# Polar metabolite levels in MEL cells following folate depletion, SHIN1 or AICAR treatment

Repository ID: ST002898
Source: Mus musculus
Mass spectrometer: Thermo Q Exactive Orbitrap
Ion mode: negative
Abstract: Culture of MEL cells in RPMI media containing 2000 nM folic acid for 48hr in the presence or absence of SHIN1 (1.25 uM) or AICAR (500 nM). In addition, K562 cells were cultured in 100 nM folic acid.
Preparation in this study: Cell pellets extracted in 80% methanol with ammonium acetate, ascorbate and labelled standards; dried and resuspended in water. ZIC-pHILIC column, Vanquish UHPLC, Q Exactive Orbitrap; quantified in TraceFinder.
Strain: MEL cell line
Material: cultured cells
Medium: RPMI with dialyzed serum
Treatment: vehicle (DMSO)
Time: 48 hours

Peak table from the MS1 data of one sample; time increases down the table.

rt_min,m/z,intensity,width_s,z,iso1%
2.29,169.087,6.9e4,43,-,-
2.29,154.947,6.7e4,23,-,-
2.29,343.078,6.1e4,49,-,-
2.31,143.035,5.7e5,12,-,-
2.31,202.108,2.0e5,26,-,-
2.31,87.045,1.9e5,13,-,-
2.31,240.015,7.2e4,9,-,-
2.34,128.011,1.9e5,13,-,-
2.36,329.051,4.1e5,17,1,15
2.36,185.056,1.3e5,20,-,-
2.36,164.035,7.0e4,30,-,-
2.36,235.065,6.9e4,22,-,-
2.36,361.060,6.3e4,13,-,-
2.38,215.019,4.4e5,33,1,11
2.38,257.030,2.9e5,23,-,-
2.38,241.054,2.7e5,23,-,-
2.38,329.062,1.6e5,19,-,-
2.38,185.045,1.4e5,25,-,-
2.38,271.009,1.1e5,10,-,-
2.38,154.051,1.1e5,45,-,-
2.38,383.073,7.0e4,39,-,-
2.38,93.034,6.7e4,10,-,-
2.38,197.049,6.2e4,7,-,-
2.41,212.056,4.7e5,23,1,11
2.41,259.082,8.8e4,19,-,-
2.41,94.993,7.4e4,78,-,-
2.41,329.099,6.4e4,24,-,-
2.41,203.056,6.1e4,27,-,-
2.43,241.035,6.6e5,16,1,10
2.43,108.009,1.3e5,12,-,-
2.43,122.024,8.1e4,24,-,-
2.43,153.019,6.7e4,30,-,-
2.46,300.083,6.3e5,19,1,13
2.46,130.998,5.9e5,10,-,-
2.46,326.051,2.9e5,23,1,14
2.46,121.040,2.9e5,16,-,-
2.46,363.079,7.8e4,14,-,-
2.46,112.985,6.6e4,13,-,-
2.48,185.009,6.1e5,13,1,8
2.48,302.051,4.0e5,45,1,13
2.48,213.963,3.7e5,10,-,-
2.48,169.014,2.8e5,29,-,-
2.48,217.035,2.5e5,24,-,-
2.48,129.055,1.8e5,24,-,-
2.48,199.007,1.6e5,13,-,-
2.48,263.040,1.0e5,30,-,-
2.48,166.062,8.9e4,16,-,-
2.48,125.024,7.9e4,49,-,-
2.48,155.071,7.3e4,14,-,-
2.48,194.009,6.7e4,19,-,-
2.51,293.051,6.3e5,26,1,11
2.51,273.061,3.5e5,22,-,-
2.51,267.062,2.0e5,27,-,-
2.51,196.061,1.9e5,22,-,-
2.51,414.067,1.4e5,29,-,-
2.51,194.905,1.3e5,43,-,-
2.51,268.057,1.0e5,23,-,-
2.51,331.078,8.0e4,49,-,-
2.51,152.022,6.9e4,12,-,-
2.51,834.624,6.5e4,88,-,-
2.51,126.056,6.2e4,16,-,-
2.51,146.062,6.2e4,10,-,-
2.53,135.056,1.9e5,12,-,-
2.53,170.009,1.7e5,20,-,-
2.53,390.068,1.2e5,26,-,-
2.53,179.046,7.7e4,55,-,-
2.55,317.051,3.2e5,19,1,13
2.55,146.046,1.4e5,14,-,-
2.55,269.041,1.3e5,14,-,-
2.55,451.089,9.2e4,33,-,-
2.55,226.108,8.4e4,19,-,-
2.58,151.040,5.9e5,10,1,8
2.58,123.020,2.8e5,13,-,-
2.58,166.038,2.2e5,13,-,-
2.58,137.024,1.3e5,14,-,-
2.58,136.016,1.2e5,10,-,-
2.58,244.082,1.1e5,26,-,-
2.58,179.011,1.0e5,9,-,-
2.58,301.020,8.4e4,13,-,-
2.60,261.025,1.7e5,34,-,-
2.60,227.031,1.3e5,40,-,-
2.63,213.004,4.5e5,14,1,10
2.63,113.024,2.6e5,16,-,-
2.63,125.030,2.3e5,9,-,-
2.63,259.009,9.3e4,11,-,-
2.63,211.061,9.1e4,11,-,-
2.63,109.029,7.8e4,22,-,-
2.63,350.073,6.5e4,59,-,-
2.65,232.046,8.4e5,16,1,8
2.65,115.003,6.5e5,19,-,-
2.65,155.082,3.7e5,16,-,-
2.65,74.991,1.8e5,10,-,-
2.65,92.021,1.8e5,10,-,-
2.65,125.072,1.3e5,20,-,-
2.65,173.045,1.1e5,22,-,-
2.65,295.041,6.5e4,9,-,-
2.67,187.024,7.4e5,23,1,12
2.67,258.061,6.8e5,26,-,-
2.67,219.014,5.6e5,19,-,-
2.67,247.045,4.4e5,16,-,-
2.67,310.041,2.1e5,11,-,-
2.67,243.062,1.8e5,19,-,-
2.67,127.003,1.8e5,14,-,-
2.67,453.088,1.4e5,11,-,-
2.67,198.077,1.1e5,14,-,-
2.67,356.062,9.9e4,32,-,-
2.67,283.022,9.5e4,11,-,-
2.67,371.073,9.3e4,34,-,-
2.67,112.988,8.9e4,13,-,-
2.67,381.067,7.6e4,24,-,-
2.67,110.012,7.5e4,11,-,-
2.67,269.077,7.0e4,20,-,-
2.67,183.077,6.5e4,20,-,-
2.70,126.032,5.5e5,11,-,-
2.70,299.040,2.8e5,19,-,-
2.70,211.024,1.2e5,22,-,-
2.70,873.674,9.2e4,76,-,-
2.70,331.030,7.4e4,14,-,-
2.70,391.069,6.2e4,22,-,-
2.70,136.004,6.2e4,16,-,-
2.72,345.046,6.7e5,16,1,10
2.72,170.046,2.2e5,57,-,-
2.72,88.040,8.9e4,16,-,-
2.72,258.920,8.4e4,35,-,-
2.72,167.035,6.4e4,16,-,-
2.72,255.014,6.1e4,17,-,-
2.72,182.057,6.1e4,24,-,-
2.74,125.039,4.0e5,13,-,-
2.74,346.041,4.0e5,20,1,16
2.74,330.046,4.0e5,23,1,15
2.74,112.040,2.9e5,11,-,-
2.74,406.099,2.3e5,33,-,-
2.74,138.019,2.2e5,20,-,-
2.74,409.062,2.0e5,14,-,-
2.74,195.114,1.7e5,14,-,-
2.74,227.019,1.5e5,24,-,-
2.74,184.061,1.5e5,23,-,-
2.74,320.098,1.3e5,30,-,-
2.74,118.998,1.2e5,20,-,-
2.74,323.061,1.0e5,23,-,-
2.74,74.025,9.7e4,29,-,-
2.74,959.525,8.8e4,26,-,-
2.74,282.025,8.2e4,16,-,-
2.74,131.071,8.2e4,32,-,-
2.74,280.046,8.1e4,17,-,-
2.74,231.098,6.2e4,23,-,-
2.77,83.014,5.0e5,11,-,-
2.77,272.041,3.8e5,21,-,-
2.77,301.056,3.4e5,17,1,14
2.77,154.998,2.6e5,19,-,-
2.77,141.030,1.9e5,30,-,-
2.77,349.077,1.7e5,20,-,-
2.77,201.051,1.6e5,20,-,-
2.77,211.072,1.3e5,34,-,-
2.77,210.004,1.2e5,20,-,-
2.77,365.072,1.2e5,37,-,-
2.77,139.999,9.6e4,11,-,-
2.77,259.064,8.3e4,24,-,-
2.77,427.099,8.1e4,36,-,-
2.77,371.060,7.8e4,19,-,-
2.77,397.099,7.6e4,32,-,-
2.79,238.035,2.3e5,23,-,-
2.79,226.072,2.1e5,21,-,-
2.79,168.041,1.6e5,11,-,-
2.79,143.071,1.0e5,49,-,-
2.79,135.945,6.4e4,27,-,-
2.82,133.050,1.1e5,21,-,-
2.84,242.030,4.0e5,30,1,12
2.84,193.070,3.9e5,29,-,-
2.84,214.072,1.5e5,17,-,-
2.84,342.046,1.2e5,20,-,-
2.84,243.014,8.6e4,20,-,-
2.84,171.066,7.9e4,33,-,-
2.84,357.045,6.5e4,39,-,-
2.86,332.062,7.7e5,24,-,-
2.86,214.035,6.8e5,27,1,11
2.86,172.958,5.5e5,6,-,-
2.86,224.020,1.9e5,29,-,-
2.86,281.041,1.9e5,21,-,-
2.86,111.020,1.8e5,13,-,-
2.86,327.046,1.1e5,19,-,-
2.86,114.056,8.5e4,50,-,-
2.86,208.061,8.2e4,16,-,-
2.86,448.090,8.0e4,10,-,-
2.86,144.975,7.3e4,156,-,-
2.86,299.052,7.0e4,47,-,-
2.89,366.067,6.3e5,13,1,15
2.89,193.061,3.0e5,17,-,-
2.89,102.019,2.8e5,14,-,-
2.89,212.083,1.3e5,14,-,-
2.89,231.014,1.3e5,19,-,-
2.89,168.975,1.1e5,17,-,-
2.89,318.046,8.0e4,36,-,-
2.89,172.061,7.7e4,46,-,-
2.89,158.082,6.5e4,29,-,-
2.89,267.046,6.1e4,13,-,-
2.89,235.046,6.1e4,7,-,-
2.91,121.040,4.0e5,21,-,-
2.91,327.083,1.3e5,29,-,-
2.91,243.050,1.3e5,20,-,-
2.94,98.025,5.7e5,17,-,-
2.94,346.078,4.0e5,57,1,19
2.94,360.093,2.6e5,30,-,-
2.94,413.083,2.3e5,23,-,-
2.94,410.094,1.0e5,14,-,-
2.94,361.088,8.5e4,30,-,-
2.94,394.062,8.3e4,20,-,-
2.94,365.091,7.7e4,40,-,-
2.94,240.996,7.7e4,11,-,-
2.94,197.064,7.6e4,13,-,-
2.94,385.089,7.2e4,13,-,-
2.94,139.003,7.1e4,13,-,-
2.94,384.078,7.0e4,11,-,-
2.94,373.088,6.5e4,21,-,-
2.96,311.052,5.6e5,23,1,15
2.96,418.080,5.5e5,13,-,-
2.96,333.046,1.7e5,27,-,-
2.96,156.043,8.3e4,10,-,-
2.96,255.025,7.8e4,11,-,-
2.98,229.046,4.1e5,23,-,-
2.98,411.078,1.9e5,16,-,-
2.98,417.083,1.6e5,11,-,-
2.98,214.055,1.5e5,27,-,-
2.98,165.030,9.3e4,21,-,-
2.98,436.090,7.8e4,11,-,-
2.98,184.044,7.1e4,27,-,-
2.98,345.093,6.9e4,42,-,-
2.98,258.025,6.8e4,33,-,-
2.98,297.025,6.6e4,26,-,-
3.01,362.072,1.5e5,36,-,-
3.01,140.046,9.7e4,11,-,-
3.01,546.090,8.9e4,14,-,-
3.03,123.056,6.1e5,17,1,8
3.03,335.025,5.3e5,10,1,16
3.03,304.067,3.7e5,24,1,13
3.03,386.986,2.5e5,14,-,-
3.03,81.046,1.8e5,13,-,-
3.03,181.025,1.2e5,29,-,-
3.03,290.051,1.2e5,29,-,-
3.03,261.061,9.4e4,30,-,-
3.03,98.001,6.1e4,21,-,-
3.05,273.025,8.4e5,21,1,11
3.05,172.958,7.9e5,6,-,-
3.05,230.035,6.4e5,6,-,-
3.05,861.122,4.2e5,7,1,22
3.05,291.035,3.6e5,19,-,-
3.05,333.063,3.5e5,6,-,-
3.05,449.074,3.4e5,14,-,-
3.05,308.012,2.8e5,11,-,-
3.05,379.051,2.4e5,13,-,-
3.05,154.947,2.1e5,7,-,-
3.05,96.009,2.0e5,16,-,-
3.05,433.079,2.0e5,10,-,-
3.05,437.074,1.9e5,9,-,-
3.05,189.051,1.7e5,16,-,-
3.05,289.018,1.7e5,21,-,-
3.05,236.004,1.7e5,14,-,-
3.05,288.072,1.6e5,63,-,-
3.05,256.057,1.5e5,21,-,-
3.05,268.030,1.4e5,14,-,-
3.05,72.009,1.2e5,23,-,-
3.05,387.037,1.0e5,7,-,-
3.05,475.089,1.0e5,10,-,-
3.05,166.051,9.8e4,21,-,-
3.05,224.031,9.7e4,24,-,-
3.05,580.120,8.7e4,9,-,-
3.05,600.101,7.8e4,10,-,-
3.05,500.085,6.9e4,10,-,-
3.05,633.094,6.6e4,6,-,-
3.08,287.040,7.8e5,30,1,12
3.08,83.014,5.3e5,13,-,-
3.08,115.051,3.9e5,17,-,-
3.08,396.078,3.9e5,11,1,13
3.08,581.117,3.0e5,13,-,-
3.08,515.051,2.5e5,10,1,25
3.08,241.011,1.9e5,14,-,-
3.08,369.057,1.5e5,20,-,-
3.08,197.006,1.4e5,10,-,-
3.08,378.104,1.4e5,30,-,-
3.08,860.125,1.3e5,7,-,-
3.08,501.068,6.3e4,11,-,-
3.08,303.083,6.2e4,13,-,-
3.08,243.008,6.1e4,9,-,-
3.10,386.073,3.0e5,24,-,-
3.10,142.051,2.7e5,20,-,-
3.10,119.012,1.4e5,16,-,-
3.10,380.083,1.4e5,11,-,-
3.10,208.985,6.4e4,10,-,-
3.10,157.019,6.4e4,13,-,-
3.13,197.993,5.1e5,16,-,-
3.13,161.045,3.5e5,20,-,-
3.13,404.052,3.1e5,10,-,-
3.13,153.000,2.6e5,16,-,-
3.13,364.052,2.4e5,16,1,20
3.13,473.073,2.2e5,16,-,-
3.13,259.009,1.9e5,14,-,-
3.13,218.067,1.7e5,16,-,-
3.13,298.076,1.6e5,27,-,-
3.13,183.030,1.6e5,16,-,-
3.13,497.085,1.4e5,13,-,-
3.13,158.993,1.2e5,19,-,-
3.13,476.085,8.6e4,7,-,-
3.13,129.024,8.5e4,11,-,-
3.13,372.057,8.5e4,26,-,-
3.13,511.101,7.3e4,13,-,-
3.13,472.077,7.2e4,10,-,-
3.15,397.062,2.7e5,14,-,-
3.15,435.058,1.3e5,14,-,-
3.15,404.100,1.1e5,11,-,-
3.15,325.067,1.1e5,40,-,-
3.15,259.056,1.0e5,9,-,-
3.15,375.057,9.1e4,17,-,-
3.15,435.094,8.8e4,53,-,-
3.17,100.004,1.7e5,23,-,-
3.17,248.041,1.4e5,23,-,-
3.17,102.056,1.2e5,31,-,-
3.17,348.057,9.7e4,17,-,-
3.17,282.073,7.2e4,24,-,-
3.20,130.014,2.6e5,24,-,-
3.20,159.041,2.4e5,11,-,-
3.20,443.094,2.1e5,29,-,-
3.20,401.053,6.5e4,14,-,-
3.20,227.007,6.2e4,14,-,-
3.22,377.053,7.4e5,14,1,13
3.22,376.057,1.8e5,13,-,-
3.22,104.035,1.3e5,13,-,-
3.22,105.936,9.7e4,51,-,-
3.22,125.024,8.4e4,36,-,-
3.22,127.015,8.4e4,19,-,-
3.25,110.024,9.0e5,13,-,-
3.25,176.056,8.4e5,14,1,7
3.25,199.072,5.6e5,21,-,-
3.25,271.009,1.8e5,16,-,-
3.25,95.025,1.8e5,19,-,-
3.25,116.051,8.7e4,16,-,-
3.25,372.971,8.2e4,19,-,-
3.25,143.046,7.5e4,13,-,-
3.25,243.098,6.9e4,11,-,-
3.25,116.934,6.4e4,24,-,-
3.27,353.049,6.4e5,14,1,21
3.27,140.035,5.4e5,20,-,-
3.27,114.936,1.2e5,37,-,-
3.27,335.042,1.0e5,9,-,-
3.27,577.105,1.0e5,14,-,-
3.27,300.986,6.2e4,11,-,-
3.27,431.064,6.1e4,6,-,-
3.29,364.088,5.3e5,47,-,-
3.29,228.015,4.3e5,16,-,-
3.29,170.009,3.8e5,16,-,-
3.29,241.046,3.0e5,19,-,-
3.29,139.051,2.9e5,27,-,-
3.29,123.020,2.5e5,13,-,-
3.29,299.040,2.3e5,14,-,-
3.29,496.093,1.5e5,13,-,-
3.29,292.067,1.2e5,27,-,-
3.29,399.068,1.1e5,23,-,-
3.29,374.073,1.1e5,19,-,-
3.29,270.025,1.0e5,23,-,-
3.29,454.083,6.3e4,13,-,-
3.32,109.040,7.1e5,13,-,-
3.32,317.051,3.4e5,21,1,13
3.32,187.033,3.0e5,16,-,-
3.32,152.983,2.6e5,11,-,-
3.32,451.084,2.1e5,11,-,-
3.32,183.077,1.7e5,24,-,-
3.32,300.036,1.5e5,33,-,-
3.32,229.083,1.4e5,13,-,-
3.32,187.013,1.1e5,13,-,-
3.32,186.956,7.6e4,14,-,-
3.32,406.080,7.6e4,13,-,-
3.32,383.072,7.2e4,21,-,-
3.32,160.013,7.1e4,21,-,-
3.34,363.074,4.0e5,16,-,-
3.34,351.057,3.1e5,13,-,-
3.34,196.061,3.0e5,19,-,-
3.34,253.019,1.7e5,24,-,-
3.34,158.022,1.6e5,16,-,-
3.34,259.056,1.5e5,29,-,-
3.34,234.061,7.9e4,23,-,-
3.34,366.039,7.1e4,21,-,-
3.34,426.088,6.3e4,9,-,-
3.36,135.056,8.1e5,9,-,-
3.36,320.067,6.9e5,13,-,-
3.36,86.025,1.9e5,19,-,-
3.36,124.040,1.6e5,17,-,-
3.36,261.025,1.3e5,19,-,-
3.36,277.056,1.2e5,19,-,-
3.36,420.078,1.0e5,14,-,-
3.36,99.045,1.0e5,17,-,-
3.36,377.084,9.2e4,13,-,-
3.36,189.004,9.0e4,31,-,-
3.36,439.099,8.0e4,26,-,-
3.36,152.986,7.4e4,10,-,-
3.36,100.016,7.3e4,16,-,-
3.39,257.030,3.4e5,16,-,-
3.39,290.944,3.2e5,20,-,-
3.39,166.998,1.7e5,17,-,-
3.39,345.063,1.5e5,13,-,-
3.39,170.993,1.2e5,17,-,-
3.39,117.055,1.1e5,17,-,-
